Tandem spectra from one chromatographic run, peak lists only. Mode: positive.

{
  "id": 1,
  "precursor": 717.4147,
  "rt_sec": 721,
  "x": [108.0858, 176.0603, 186.1206, 247.2428, 345.2255, 497.2741, 498.2765, 499.2809, 679.5367, 717.4203],
  "h": [128, 149, 117, 106, 109, 999, 312, 138, 106, 331]
}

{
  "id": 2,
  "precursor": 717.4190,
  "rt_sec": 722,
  "x": [87.0439, 243.1534, 255.2342, 371.2390, 380.2597, 441.2068, 497.2750, 498.2741, 499.2755, 717.4247],
  "h": [87, 91, 94, 111, 117, 90, 999, 295, 125, 317]
}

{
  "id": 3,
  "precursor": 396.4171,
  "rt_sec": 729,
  "x": [84.0492, 90.9747, 156.1372, 158.9655, 162.0529, 175.9483, 176.0670, 235.0915, 310.2931, 396.4173],
  "h": [104, 99, 101, 150, 101, 110, 101, 113, 98, 999]
}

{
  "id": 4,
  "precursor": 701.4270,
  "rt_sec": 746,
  "x": [125.1015, 162.0173, 438.7977, 631.5324, 645.3648, 646.3711, 647.3651, 698.4514, 698.9918, 701.4215],
  "h": [216, 204, 201, 204, 868, 637, 341, 362, 423, 999]
}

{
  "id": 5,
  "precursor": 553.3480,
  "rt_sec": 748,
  "x": [89.0589, 148.9376, 327.2012, 382.1753, 493.3705, 511.3963, 550.6273, 551.3563, 551.6296, 551.8449],
  "h": [143, 159, 127, 121, 131, 183, 999, 307, 619, 137]
}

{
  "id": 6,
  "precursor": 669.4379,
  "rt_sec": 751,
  "x": [158.9608, 209.1524, 226.9517, 308.8495, 311.2830, 396.9243, 413.2861, 425.4111, 436.0762, 669.4383],
  "h": [88, 67, 147, 62, 133, 62, 70, 70, 64, 999]
}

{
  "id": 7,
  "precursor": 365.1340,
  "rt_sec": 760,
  "x": [90.9755, 109.0522, 121.0617, 183.1755, 184.1642, 197.1290, 227.9869, 303.8807, 323.0141, 365.1363],
  "h": [891, 959, 661, 932, 823, 810, 729, 729, 999, 756]
}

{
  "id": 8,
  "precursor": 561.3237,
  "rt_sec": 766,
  "x": [126.0311, 134.9982, 152.9631, 158.9634, 278.8910, 515.3237, 558.4642, 559.3824, 559.5182, 561.3283],
  "h": [197, 176, 186, 233, 202, 249, 165, 700, 328, 999]
}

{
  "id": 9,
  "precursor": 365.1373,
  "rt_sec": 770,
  "x": [90.9719, 161.0211, 162.0489, 163.0043, 164.0237, 183.1817, 230.9781, 299.0084, 307.3397, 330.1067],
  "h": [402, 628, 999, 484, 350, 649, 402, 505, 381, 371]
}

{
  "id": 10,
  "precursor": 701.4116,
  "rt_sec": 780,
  "x": [157.0973, 175.0361, 203.1314, 360.9401, 663.4567, 685.4444, 698.4871, 698.5369, 699.5383, 701.4109],
  "h": [172, 188, 159, 172, 139, 190, 206, 139, 146, 999]
}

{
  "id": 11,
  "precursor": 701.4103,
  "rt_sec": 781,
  "x": [294.2794, 414.1502, 551.4175, 563.5018, 607.4019, 663.4630, 681.4901, 685.4315, 698.4313, 701.4106],
  "h": [162, 127, 142, 127, 121, 132, 123, 201, 164, 999]
}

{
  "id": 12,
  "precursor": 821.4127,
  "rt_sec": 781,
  "x": [157.1349, 273.1773, 509.2396, 685.4348, 686.4400, 687.4474, 688.4500, 787.5704, 818.6404, 819.6456],
  "h": [55, 58, 55, 999, 753, 216, 89, 56, 61, 50]
}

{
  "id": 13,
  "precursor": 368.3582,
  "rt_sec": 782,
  "x": [123.0889, 133.1510, 177.1295, 289.0764, 304.8040, 324.2694, 325.2643, 349.2474, 365.8216, 368.3555],
  "h": [106, 92, 137, 88, 147, 111, 182, 123, 145, 999]
}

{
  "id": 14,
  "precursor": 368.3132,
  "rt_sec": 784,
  "x": [90.9651, 254.0020, 260.0500, 284.9135, 324.2225, 340.0583, 350.0899, 354.6643, 368.3124],
  "h": [93, 69, 93, 90, 102, 71, 47, 58, 999]
}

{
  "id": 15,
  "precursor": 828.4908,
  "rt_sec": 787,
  "x": [124.0770, 162.1038, 163.1152, 165.1012, 166.0865, 167.0910, 496.3029, 663.4041, 685.3917, 686.3862],
  "h": [228, 139, 137, 347, 999, 321, 198, 159, 274, 186]
}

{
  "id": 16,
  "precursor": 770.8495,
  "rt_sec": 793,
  "x": [109.0736, 110.0702, 111.0707, 158.9621, 195.0115, 226.9488, 227.9538, 294.9364, 362.9218, 430.9104],
  "h": [187, 436, 167, 159, 391, 999, 152, 385, 677, 396]
}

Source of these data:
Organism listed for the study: Homo sapiens
MS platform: maXis
Preparation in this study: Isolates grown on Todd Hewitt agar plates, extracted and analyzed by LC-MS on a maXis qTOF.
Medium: Todd Hewitt agar
Material: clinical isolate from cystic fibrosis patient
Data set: CF Strains Todd Hewitt Agar
